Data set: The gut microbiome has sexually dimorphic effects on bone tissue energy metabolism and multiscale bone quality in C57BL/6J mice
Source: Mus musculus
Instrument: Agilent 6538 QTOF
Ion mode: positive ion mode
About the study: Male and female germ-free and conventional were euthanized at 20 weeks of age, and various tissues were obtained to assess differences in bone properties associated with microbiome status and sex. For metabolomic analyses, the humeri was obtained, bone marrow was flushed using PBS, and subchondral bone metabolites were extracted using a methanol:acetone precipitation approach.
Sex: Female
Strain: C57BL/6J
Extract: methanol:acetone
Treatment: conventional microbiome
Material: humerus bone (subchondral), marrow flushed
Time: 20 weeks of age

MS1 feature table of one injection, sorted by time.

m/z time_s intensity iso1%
787.831 19 1.4e3 -
106.062 21 3.4e3 -
139.100 21 2.4e3 -
212.196 21 1.8e3 -
651.855 21 1.7e3 -
123.166 21 1.5e3 -
162.047 22 5.0e3 -
214.136 22 4.5e3 -
838.824 22 4.2e3 -
245.133 22 3.8e3 -
227.950 22 3.0e3 -
282.277 22 2.2e3 -
106.952 22 2.0e3 -
431.060 22 1.9e3 -
144.977 23 6.4e3 -
305.154 23 5.2e3 -
770.841 23 4.9e3 -
270.975 23 4.3e3 -
104.958 23 3.3e3 -
906.816 23 3.1e3 -
126.969 23 2.2e3 -
317.116 23 1.7e3 -
566.880 25 8.7e3 -
120.983 25 5.6e3 -
146.978 25 3.7e3 -
215.119 25 3.6e3 -
188.026 25 2.9e3 -
974.801 25 2.9e3 -
389.243 25 2.4e3 -
273.160 25 2.3e3 -
269.991 25 1.9e3 -
420.882 25 1.6e3 -
107.965 26 5.2e3 -
311.002 26 2.4e3 -
323.039 26 1.6e3 -
676.854 26 1.5e3 -
447.894 26 1.4e3 -
498.891 27 8.3e3 -
107.070 27 4.2e3 -
204.058 27 2.4e3 -
227.011 27 1.4e3 -
217.041 29 2.4e3 -
243.936 30 3.7e3 -
171.146 30 2.4e3 -
352.890 32 1.5e3 -
256.957 33 4.5e3 -
245.095 33 3.4e3 -
160.031 33 2.5e3 -
298.022 33 2.3e3 -
175.118 33 2.1e3 -
146.999 33 1.7e3 -
227.027 33 1.6e3 -
362.917 34 1.0e4 -
175.030 34 4.3e3 -
319.145 34 3.5e3 -
190.039 34 2.9e3 -
317.116 34 1.5e3 -
268.958 36 4.7e3 -
134.016 36 4.1e3 -
176.062 36 3.7e3 -
231.053 36 3.5e3 -
233.072 36 1.9e3 -
240.224 36 1.7e3 -
217.097 37 8.8e3 -
135.001 37 7.0e3 -
139.104 37 2.3e3 -
109.081 37 1.8e3 -
284.326 37 1.4e3 -
162.992 38 9.0e3 -
213.007 38 2.2e3 -
288.150 38 1.8e3 -
245.133 40 3.0e3 -
291.116 40 2.5e3 -
217.077 40 2.2e3 -
198.993 40 1.3e3 -
295.087 41 5.5e3 -
289.119 41 3.7e3 -
255.054 41 3.7e3 -
331.204 41 2.2e3 -
139.121 41 1.9e3 -
217.103 42 8.8e3 -
184.977 42 8.3e3 -
295.147 42 3.3e3 -
291.110 42 2.7e3 -
203.061 42 1.9e3 -
369.252 42 1.9e3 -
349.176 42 1.8e3 -
583.873 42 1.5e3 -
262.129 44 1.9e3 -
120.078 44 1.8e3 -
507.324 44 1.7e3 -
296.289 45 1.7e3 -
273.160 47 1.7e3 -
819.467 101 9.1e3 -
425.009 101 8.0e3 -
332.972 112 7.7e3 -
307.059 116 9.7e3 -
485.030 116 7.0e3 -
277.100 119 7.6e3 -
928.606 121 7.3e3 -
124.163 124 7.2e3 -
261.493 126 9.6e3 -
477.971 127 8.5e3 -
354.958 128 9.6e3 -
305.337 131 9.0e3 -
289.155 131 6.2e3 -
597.302 132 8.9e3 -
217.062 134 7.0e3 -
307.059 134 6.9e3 -
305.458 134 6.3e3 -
454.283 135 9.9e3 -
529.294 138 9.1e3 -
388.935 138 8.2e3 -
116.988 139 7.9e3 -
561.239 142 8.1e3 -
641.323 145 5.7e3 -
350.288 145 4.9e3 -
260.925 146 8.4e3 -
332.325 146 6.4e3 -
885.567 149 8.1e3 -
175.952 149 7.5e3 -
349.625 149 5.5e3 -
349.612 149 5.4e3 -
344.222 150 9.4e3 -
551.305 150 9.0e3 -
434.250 151 7.4e3 -
447.894 151 6.4e3 -
532.877 151 5.9e3 -
139.104 153 7.6e3 -
304.292 153 7.0e3 -
106.108 154 9.0e3 -
216.918 154 8.1e3 -
370.951 156 7.1e3 -
368.417 156 6.4e3 -
430.908 156 6.3e3 -
529.310 156 6.1e3 -
142.119 157 5.8e3 -
214.248 158 8.6e3 -
230.245 158 8.1e3 -
372.238 160 8.7e3 -
456.762 161 8.8e3 -
573.315 161 5.8e3 -
393.488 162 9.7e3 -
539.052 169 8.6e3 -
541.841 169 8.5e3 -
583.285 169 7.9e3 -
428.364 169 6.6e3 -
581.128 170 8.9e3 -
426.351 170 6.3e3 -
603.105 172 8.6e3 -
428.990 172 7.4e3 -
437.670 172 6.0e3 -
460.307 173 1.0e4 -
437.481 173 9.9e3 -
437.445 175 9.9e3 -
506.290 175 8.7e3 -
437.620 175 7.2e3 -
437.750 176 5.4e3 -
160.132 177 8.3e3 -
147.087 179 6.9e3 -
315.156 180 6.2e3 -
260.066 180 5.4e3 -
346.012 181 7.3e3 -
104.246 181 5.1e3 -
282.277 183 7.2e3 -
977.592 183 5.7e3 -
104.275 183 4.7e3 -
541.833 184 9.8e3 -
484.264 184 8.7e3 -
501.294 184 6.7e3 -
497.812 184 6.7e3 -
160.127 185 9.5e3 -
104.190 185 9.2e3 -
227.048 185 9.1e3 -
166.070 185 9.0e3 -
459.270 185 8.1e3 -
203.051 185 6.9e3 -
497.354 187 9.5e3 -
481.482 187 8.2e3 -
170.114 187 6.5e3 -
481.719 187 5.6e3 -
528.302 188 9.3e3 -
481.505 188 8.5e3 -
146.014 188 7.8e3 -
567.327 188 6.0e3 -
503.235 190 1.0e4 -
131.161 190 8.8e3 -
617.176 191 7.0e3 -
684.158 192 4.8e3 -
106.952 196 5.0e3 -
243.936 198 5.8e3 -
582.302 199 7.6e3 -
107.965 200 7.1e3 -
131.959 200 6.9e3 -
144.977 200 6.2e3 -
596.325 202 9.5e3 -
200.950 202 8.1e3 -
430.908 202 6.2e3 -
525.548 203 6.0e3 -
164.139 206 7.9e3 -
